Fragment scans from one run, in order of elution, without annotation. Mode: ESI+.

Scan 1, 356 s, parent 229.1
strong (>30%): 183.0 193.1 197.0 210.3 211.1 212.1
medium (5-30%): 69.9 115.9 155.1 175.0 176.1 180.9 194.1 201.1

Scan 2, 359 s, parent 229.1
strong (>30%): 183.0 197.0 200.9 210.4 211.1
medium (5-30%): 69.9 155.0 169.1 175.3 176.1 181.1 193.0 194.1 212.0

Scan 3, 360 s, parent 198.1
strong (>30%): 169.0 180.0
medium (5-30%): 69.9 71.9 110.0 124.0 140.9 151.1 152.0 166.0 170.0 179.0 181.1 198.2

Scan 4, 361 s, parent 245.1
strong (>30%): 119.8 171.0 212.8 217.2 226.1 227.2
medium (5-30%): 181.1 185.1 198.1 199.1 200.1 201.1 216.1 228.1

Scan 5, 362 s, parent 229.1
strong (>30%): 183.0 211.1 212.2
medium (5-30%): 70.0 155.1 169.0 175.1 176.1 181.0 193.0 194.1 197.0 201.1 210.2

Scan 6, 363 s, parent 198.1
strong (>30%): 169.0 180.0
medium (5-30%): 69.9 71.9 109.9 124.1 141.0 152.0 153.0 164.9 166.0 170.0 179.1 181.0

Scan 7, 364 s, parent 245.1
strong (>30%): 120.0 171.0 181.0 213.1 217.2 226.0 227.1
medium (5-30%): 182.9 185.0 198.1 199.0 201.0 209.0 216.4

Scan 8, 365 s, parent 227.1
strong (>30%): 183.0 211.1 212.2
medium (5-30%): 69.9 154.8 169.1 175.1 176.1 181.1 193.0 194.1 196.9 201.1 210.1

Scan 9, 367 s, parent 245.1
strong (>30%): 120.0 171.0 213.1 217.2 226.1 227.0
medium (5-30%): 181.0 185.0 198.2 199.2 201.1 212.2 216.1 228.2

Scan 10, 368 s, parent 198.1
strong (>30%): 169.0 180.0
medium (5-30%): 69.9 71.9 110.0 124.0 141.1 151.1 152.1 165.1 165.9 170.1 179.2 181.1

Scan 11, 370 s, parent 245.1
strong (>30%): 119.9 170.8 213.0 217.1 226.1 227.1
medium (5-30%): 181.0 185.1 192.0 197.9 199.1 201.0 216.5 228.2

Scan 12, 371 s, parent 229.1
strong (>30%): 155.0 183.0 197.0 201.0 210.4 211.1 212.0
medium (5-30%): 69.9 175.0 176.1 181.1 193.0 194.2 200.0

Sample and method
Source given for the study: Staphylococcus aureus
Instrument: LTQ Orbitrap XL
Preparation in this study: Staphylococcus aureus culture extracts analysed by UPLC-MS on an LTQ Orbitrap XL.
Dataset: Targeted and Untargeted Analysis of Secondary Metabolites to Monitor Growth and Quorum Sensing Inhibition for Methicillin-resistant Staphylococcus aureus (MRSA)
